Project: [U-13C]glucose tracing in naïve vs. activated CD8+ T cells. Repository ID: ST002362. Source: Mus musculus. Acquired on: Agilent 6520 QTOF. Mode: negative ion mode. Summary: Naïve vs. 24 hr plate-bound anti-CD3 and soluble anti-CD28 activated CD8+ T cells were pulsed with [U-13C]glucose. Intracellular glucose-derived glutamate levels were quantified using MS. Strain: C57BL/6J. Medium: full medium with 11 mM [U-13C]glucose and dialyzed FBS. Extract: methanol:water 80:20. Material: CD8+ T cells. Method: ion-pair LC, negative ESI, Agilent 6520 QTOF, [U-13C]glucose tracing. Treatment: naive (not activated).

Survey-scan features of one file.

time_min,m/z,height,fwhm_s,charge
1.65,503.021,1.2e3,7,-
1.65,239.004,1.2e3,6,-
1.65,339.008,2.5e3,18,-
1.65,325.005,2.5e3,18,-
1.65,307.005,1.9e3,9,-
1.65,289.006,1.8e3,2,-
1.65,371.008,1.8e3,12,-
1.65,251.005,1.5e3,8,-
1.65,221.002,1.3e3,4,-
1.65,583.029,1.1e3,19,-
1.66,373.009,3.3e3,12,-
1.66,301.009,2.1e3,1,-
1.66,333.009,1.8e3,9,-
1.66,331.002,1.6e3,5,-
1.66,230.998,1.5e3,8,-
1.66,323.012,3.3e3,18,-
1.66,421.163,2.5e3,1,-
1.66,411.010,1.8e3,2,-
1.66,285.009,1.4e3,3,-
1.66,221.082,1.4e3,1,-
1.66,271.013,1.2e3,3,-
1.66,203.003,1.2e3,2,-
1.66,243.000,1.1e3,3,-
1.66,327.003,1.9e3,5,-
1.66,180.989,1.8e3,5,-
1.66,431.190,1.5e3,1,-
1.66,329.004,1.4e3,5,-
1.66,191.012,1.4e3,2,-
1.66,347.012,1.3e3,3,-
1.67,212.999,2.0e3,3,-
1.67,225.002,1.8e3,3,-
1.67,271.228,1.6e3,2,-
1.67,345.008,1.6e3,4,-
1.67,192.994,1.5e3,2,-
1.67,195.813,1.5e3,3,-
1.67,115.037,1.4e3,2,-
1.67,130.992,2.2e3,2,-
1.67,351.010,2.0e3,8,-
1.67,236.998,1.8e3,1,-
1.67,256.998,1.8e3,6,-
1.68,385.007,1.4e3,1,1
1.68,467.021,1.3e3,2,-
1.68,162.999,2.7e3,2,-
1.68,269.003,2.1e3,4,-
1.68,299.005,1.6e3,3,-
1.68,313.007,1.5e3,11,-
1.68,507.020,1.2e3,5,-
1.68,159.008,1.2e3,4,-
1.68,427.012,1.1e3,4,-
1.68,547.026,1.1e3,6,-
1.68,301.006,1.9e3,3,-
1.68,278.994,1.7e3,3,-
1.69,149.995,3.2e3,2,-
1.69,401.015,2.1e3,17,-
1.69,295.004,1.4e3,2,-
1.69,415.015,1.4e3,3,-
1.69,369.010,1.7e3,3,-
1.69,429.016,1.4e3,4,-
1.70,114.990,2.2e3,11,-
1.70,477.013,1.1e3,2,-
1.70,375.011,2.0e3,2,-
1.70,287.005,1.6e3,3,-
1.70,224.999,1.4e3,2,-
1.70,311.006,1.3e3,8,-
1.70,315.002,1.3e3,2,-
1.71,385.009,1.8e3,1,-
1.71,345.008,1.5e3,2,-
1.71,293.178,1.4e3,3,-
1.71,367.008,1.4e3,2,-
1.71,397.011,1.4e3,2,-
1.71,231.002,1.6e3,7,-
1.71,505.018,1.5e3,4,-
1.72,469.020,2.0e3,4,-
1.72,537.022,1.3e3,6,-
1.72,431.015,1.3e3,1,-
1.73,363.011,1.5e3,5,1
1.73,379.008,1.4e3,4,-
1.73,385.015,1.7e3,5,-
1.73,314.943,1.7e3,1,-
1.73,395.013,1.7e3,3,-
1.73,471.017,1.6e3,6,-
1.73,449.017,1.5e3,9,-
1.73,495.023,1.4e3,13,-
1.73,479.023,1.3e3,12,-
1.73,549.021,1.3e3,11,-
1.73,481.024,1.3e3,2,-
1.73,517.026,1.2e3,2,-
1.73,477.019,1.2e3,3,-
1.73,213.003,1.1e3,2,-
1.73,159.008,3.1e3,6,-
1.73,162.999,2.4e3,2,-
1.73,307.005,2.3e3,8,-
1.73,191.010,2.2e3,2,-
1.73,375.012,2.0e3,1,1
1.73,223.015,1.9e3,6,-
1.73,333.015,1.7e3,3,-
1.73,505.027,1.6e3,4,-
1.73,188.952,1.6e3,1,-
1.73,171.067,1.6e3,1,-
1.73,316.939,1.6e3,1,-
